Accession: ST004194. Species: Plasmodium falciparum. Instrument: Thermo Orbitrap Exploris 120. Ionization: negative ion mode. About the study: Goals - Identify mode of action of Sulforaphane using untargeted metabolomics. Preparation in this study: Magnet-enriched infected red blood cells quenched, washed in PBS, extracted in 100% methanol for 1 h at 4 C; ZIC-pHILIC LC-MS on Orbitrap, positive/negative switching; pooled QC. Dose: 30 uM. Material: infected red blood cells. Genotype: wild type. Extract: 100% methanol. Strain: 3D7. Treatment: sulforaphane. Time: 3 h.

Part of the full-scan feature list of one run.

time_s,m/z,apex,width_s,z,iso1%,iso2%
25,91.022,1.3e6,18,-,-,-
33,91.022,1.2e6,5,-,-,-
37,91.022,1.2e6,7,-,-,-
52,91.022,1.5e6,28,-,-,-
54,89.024,7.2e5,9,-,-,-
85,91.022,1.3e6,6,-,-,-
89,91.022,1.2e6,6,-,-,-
92,91.022,1.2e6,6,-,-,-
107,91.022,1.3e6,8,-,-,-
111,91.022,1.3e6,6,-,-,-
136,83.058,1.0e6,5,-,-,-
138,666.060,1.0e6,23,1,49,11
139,771.518,1.1e7,12,1,45,-
139,769.503,6.9e6,12,1,47,-
139,795.519,6.4e6,12,1,50,-
139,797.535,3.7e6,11,1,47,22
139,743.487,2.6e6,11,1,43,-
139,767.487,2.6e6,11,1,48,-
139,793.503,1.9e6,11,1,52,-
139,821.535,1.5e6,9,1,51,-
139,759.519,8.3e5,12,-,-,-
139,761.535,7.4e5,12,1,51,15
140,747.518,2.5e7,12,1,42,10
140,773.534,1.9e7,12,1,44,-
140,745.503,1.1e7,11,1,44,-
140,883.535,1.5e6,12,1,45,-
140,465.304,1.4e6,11,1,34,5
140,83.058,1.2e6,8,-,-,-
140,823.550,1.1e6,13,1,58,17
140,85.949,9.1e5,10,-,-,-
141,833.519,9.5e5,14,-,-,-
141,441.203,7.9e5,15,1,32,-
141,733.503,7.4e5,11,-,-,-
142,810.529,1.3e7,19,1,50,14
142,834.529,4.7e6,15,-,-,-
142,835.534,4.4e6,21,-,-,-
142,808.514,4.0e6,13,1,46,-
142,861.550,2.5e6,30,1,58,-
142,859.535,1.2e6,15,1,49,-
142,911.566,7.3e5,24,1,54,21
143,836.544,3.9e6,22,1,44,-
143,784.514,2.4e6,15,1,43,-
143,885.550,1.6e6,25,1,56,-
144,760.514,2.5e6,22,-,-,-
144,404.761,7.7e5,13,2,68,-
145,786.530,6.1e6,23,1,47,-
145,339.200,5.2e6,23,1,20,4
145,782.498,1.3e6,14,-,-,-
145,758.498,7.8e5,17,1,33,-
146,788.545,4.3e6,47,1,45,10
146,864.570,1.4e6,40,1,31,8
146,838.561,1.1e6,22,1,44,15
146,761.517,1.1e6,17,-,-,-
147,325.184,7.9e6,27,1,19,4
147,777.521,2.2e6,15,1,45,11
147,673.482,1.4e6,38,-,-,-
147,791.537,1.3e6,16,-,-,-
148,311.169,7.5e6,28,1,17,4
148,863.566,2.8e6,42,-,-,-
148,763.506,2.2e6,19,1,29,7
150,736.493,1.6e6,51,1,53,-
151,297.153,2.3e6,28,1,18,5
151,511.304,1.2e6,34,-,-,-
151,265.148,1.0e6,27,-,-,-
156,762.508,8.1e5,47,-,-,-
157,792.538,1.2e6,46,-,-,-
158,279.233,3.5e6,45,-,-,-
158,277.217,8.2e5,34,-,-,-
159,311.296,8.8e5,36,-,-,-
159,537.508,7.3e5,48,1,25,-
160,842.556,1.6e6,47,-,-,-
160,285.222,7.5e5,46,1,23,-
163,239.129,2.0e6,22,1,14,-
163,712.493,1.5e6,50,-,-,-
163,303.233,1.3e6,45,-,-,-
163,661.506,7.7e5,34,-,-,-
164,309.171,1.9e6,22,1,21,-
165,221.155,1.9e6,21,1,16,-
166,293.176,5.2e7,22,1,18,1
166,281.249,1.7e7,48,-,-,-
166,199.170,3.3e6,23,1,13,-
166,236.105,3.3e6,22,1,13,-
166,536.505,1.8e6,49,-,-,-
167,255.233,5.2e7,31,-,-,-
167,283.264,3.4e7,35,1,19,2
167,714.508,3.4e6,71,-,-,-
167,663.521,1.4e6,49,1,48,-
167,253.217,1.3e6,28,-,-,-
167,765.528,1.3e6,51,-,-,-
167,241.217,1.2e6,27,-,-,-
167,868.572,1.2e6,41,1,52,-
167,843.559,8.1e5,44,-,-,-
167,301.217,7.4e5,38,1,30,-
169,229.181,4.9e6,20,1,12,-
169,818.556,4.1e6,47,-,-,-
169,764.525,2.6e6,55,-,-,-
169,269.249,1.2e6,36,-,-,-
169,297.243,7.4e5,37,-,-,-
170,256.236,9.1e6,31,-,-,-
170,738.509,3.2e6,56,1,35,-
170,282.252,3.2e6,48,-,-,-
170,844.572,1.6e6,45,1,49,-
171,820.571,1.6e7,72,-,-,-
171,740.524,1.8e6,60,1,50,-
171,715.512,1.5e6,55,-,-,-
171,91.176,7.5e5,60,-,-,-
172,819.559,2.0e6,50,-,-,-
173,171.139,1.3e6,22,1,12,-
173,767.544,9.0e5,127,-,-,-
176,821.575,7.7e6,50,1,29,-
176,846.587,2.7e6,50,1,47,-
176,763.561,2.1e6,47,-,-,-
176,637.505,1.5e6,50,-,-,-
177,742.540,2.4e6,149,-,-,-
177,795.559,1.5e6,87,-,-,-
177,644.599,8.3e5,47,-,-,-
179,157.123,8.1e6,17,-,-,-
179,750.545,1.2e6,146,-,-,-
179,764.564,8.7e5,48,-,-,-
182,794.556,3.5e6,91,-,-,-
183,718.530,8.0e5,147,-,-,-
184,112.986,1.0e6,57,-,-,-
186,717.527,3.2e6,154,-,-,-
186,158.127,7.5e5,18,-,-,-
190,766.541,1.8e6,134,-,-,-
191,716.524,7.2e6,154,-,-,-
192,143.108,3.0e6,14,1,9,-
196,208.061,1.0e6,10,1,11,-
198,242.176,1.4e6,8,1,15,-
199,713.474,1.8e6,15,1,38,31
201,129.092,2.1e6,5,1,8,-
201,739.496,1.9e6,7,1,43,14
202,487.306,1.7e7,6,1,26,31
202,313.119,1.7e6,5,1,18,-
202,171.103,8.5e5,6,1,12,-
202,757.552,7.7e5,7,1,49,-
203,451.329,3.7e7,5,1,27,3
203,513.329,1.2e7,5,-,-,-
203,514.324,8.0e6,6,1,27,5
203,634.321,6.1e6,4,1,33,5
203,115.076,4.5e6,4,-,-,-
203,729.521,3.2e6,7,1,38,9
203,597.387,2.7e6,4,1,32,-
203,237.124,2.0e6,5,1,13,-
203,391.151,1.2e6,4,-,-,-
203,178.051,1.1e6,4,-,-,-
203,498.257,9.7e5,3,-,-,-
203,474.236,9.6e5,4,1,23,-
203,298.190,9.2e5,3,-,-,-
203,238.072,8.0e5,5,-,-,-
204,371.219,5.1e7,5,1,20,2
204,528.268,6.5e6,4,1,27,4
204,185.106,3.3e6,4,2,18,-
205,225.161,9.4e6,15,-,-,-
208,226.164,1.2e6,15,1,4,-
237,91.022,1.6e6,126,-,-,-
241,91.022,1.6e6,27,-,-,-
243,75.009,3.3e6,5,-,-,-
250,75.009,5.9e6,7,-,-,-
255,646.615,3.0e6,93,1,46,-
259,75.009,9.7e6,12,-,-,-
260,94.981,8.0e5,101,-,-,-
264,665.537,7.8e5,99,1,45,-
266,75.009,1.2e7,8,-,-,-
271,75.009,1.6e7,5,-,-,-
273,75.009,1.7e7,3,-,-,-
274,91.022,1.4e6,32,-,-,-
278,75.009,1.9e7,6,-,-,-
281,75.009,2.3e7,5,-,-,-
282,744.555,3.0e6,113,1,45,12
289,75.009,2.6e7,13,-,-,-
296,75.009,2.8e7,3,-,-,-
304,75.009,3.1e7,17,-,-,-
306,91.022,1.3e6,9,-,-,-
310,75.009,3.1e7,5,-,-,-
312,75.009,3.1e7,5,1,2,-
316,91.022,1.7e6,15,-,-,-
319,75.009,3.1e7,12,-,-,-
326,75.009,2.9e7,5,-,-,-
330,75.009,2.9e7,8,-,-,-
333,91.022,1.3e6,12,-,-,-
335,75.009,2.8e7,5,-,-,-
337,75.009,2.6e7,4,-,-,-
341,114.936,1.0e6,14,-,-,-
343,227.202,3.0e6,47,-,-,-
345,182.989,1.7e6,29,-,-,-
348,227.202,3.2e6,26,-,-,-
351,305.216,3.1e6,90,-,-,-
351,114.936,1.2e6,11,-,-,-
351,238.108,9.7e5,47,-,-,-
351,236.105,8.4e5,65,-,-,-
352,293.176,1.3e7,68,1,19,1
352,277.184,1.1e7,87,-,-,-
352,291.200,7.0e6,90,-,-,-
354,75.009,1.9e7,9,-,-,-
355,292.203,1.0e6,87,-,-,-
355,399.250,1.7e6,54,-,-,-
356,278.188,1.5e6,82,-,-,-
358,182.989,2.6e6,14,-,-,-
360,114.936,1.5e6,7,-,-,-
